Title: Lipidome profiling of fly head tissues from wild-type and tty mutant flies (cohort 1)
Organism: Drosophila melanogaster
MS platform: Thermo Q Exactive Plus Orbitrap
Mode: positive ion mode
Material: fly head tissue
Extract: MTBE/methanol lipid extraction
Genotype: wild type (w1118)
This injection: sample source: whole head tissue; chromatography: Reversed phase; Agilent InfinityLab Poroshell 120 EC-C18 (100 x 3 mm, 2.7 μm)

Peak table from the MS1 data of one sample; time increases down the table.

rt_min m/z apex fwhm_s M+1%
9.34 339.250 7.6e4 24 24
9.34 323.294 6.9e4 18 -
9.34 362.326 5.0e4 18 -
9.35 466.293 4.3e5 12 26
9.35 424.363 1.9e5 18 -
9.35 399.358 1.6e5 11 -
9.35 497.285 7.5e4 10 27
9.36 341.305 1.9e5 31 24
9.36 367.189 1.6e5 17 23
9.36 330.300 1.0e5 29 -
9.36 321.206 6.0e4 11 -
9.36 402.321 5.0e4 18 -
9.36 506.254 5.4e4 10 37
9.38 614.484 1.0e5 13 -
9.38 397.201 8.8e4 11 -
9.38 338.233 6.5e4 16 -
9.38 314.342 5.7e4 12 -
9.39 668.311 9.8e4 9 35
9.39 319.300 8.3e4 17 -
9.39 354.337 5.3e4 20 -
9.40 570.458 1.5e5 16 -
9.40 331.224 6.2e4 15 -
9.41 414.358 1.1e5 25 -
9.41 387.310 7.0e4 12 -
9.41 307.224 6.4e4 22 -
9.41 455.457 5.7e4 15 34
9.41 363.287 5.3e4 15 -
9.42 408.345 1.3e5 13 -
9.43 399.395 1.1e5 15 -
9.43 648.387 5.2e4 13 43
9.44 326.269 3.5e5 16 23
9.44 376.319 2.3e5 13 22
9.44 740.442 5.7e4 11 60
9.44 571.461 4.9e4 13 -
9.45 386.363 4.4e5 16 25
9.45 380.337 2.0e5 15 -
9.45 441.442 8.4e4 15 -
9.45 675.443 7.9e4 16 -
9.45 476.300 6.3e4 13 -
9.45 354.300 5.0e4 16 -
9.46 355.190 1.1e5 10 25
9.46 623.317 5.0e4 8 -
9.47 583.324 1.3e5 13 35
9.47 656.348 1.2e5 12 -
9.47 372.217 9.6e4 11 -
9.49 363.310 6.3e4 14 -
9.49 313.159 1.5e5 14 25
9.49 601.335 1.2e5 13 -
9.49 576.418 5.6e4 11 36
9.50 475.297 2.0e5 15 -
9.50 519.325 2.0e5 14 16
9.50 534.364 1.8e5 19 35
9.50 355.284 5.0e4 20 -
9.51 526.431 2.3e5 15 -
9.51 539.319 1.3e5 19 41
9.51 931.579 8.5e4 6 52
9.51 353.264 6.9e4 13 -
9.52 929.561 1.9e5 9 -
9.52 674.439 1.9e5 20 -
9.52 492.324 1.5e5 13 35
9.52 430.389 1.2e5 12 32
9.52 534.296 5.3e4 13 -
9.52 400.379 5.3e4 12 -
9.53 313.274 3.2e5 15 25
9.53 526.314 2.4e5 14 35
9.53 393.181 2.3e5 10 -
9.53 951.542 6.7e4 12 69
9.54 436.282 3.4e5 11 18
9.54 344.316 1.0e5 32 -
9.54 552.261 1.0e5 13 -
9.54 527.435 8.9e4 9 -
9.54 499.260 8.4e4 13 -
9.55 907.578 5.1e5 9 47
9.55 398.233 3.4e5 12 -
9.55 492.249 2.3e5 11 34
9.55 440.280 1.4e5 12 39
9.55 384.278 1.3e5 13 -
9.55 391.131 1.3e5 11 -
9.55 597.333 1.4e5 19 -
9.55 930.564 7.7e4 9 -
9.56 376.160 2.3e5 12 11
9.56 394.184 5.9e4 11 -
9.58 319.284 3.2e5 13 18
9.58 632.392 2.7e5 19 -
9.58 339.289 2.5e5 21 -
9.59 336.311 3.8e5 12 23
9.59 482.405 3.1e5 13 -
9.59 498.257 3.0e5 15 -
9.59 372.208 1.1e5 11 -
9.59 399.236 9.2e4 11 -
9.59 304.321 8.3e4 12 -
9.59 384.217 8.1e4 11 -
9.59 437.286 7.7e4 8 -
9.60 505.267 8.8e4 10 -
9.60 654.374 6.4e4 12 -
9.60 462.357 5.8e4 9 -
9.61 338.269 8.8e4 10 -
9.61 406.389 6.2e4 12 -
9.62 598.337 5.0e4 18 -
9.63 528.393 3.6e5 11 -
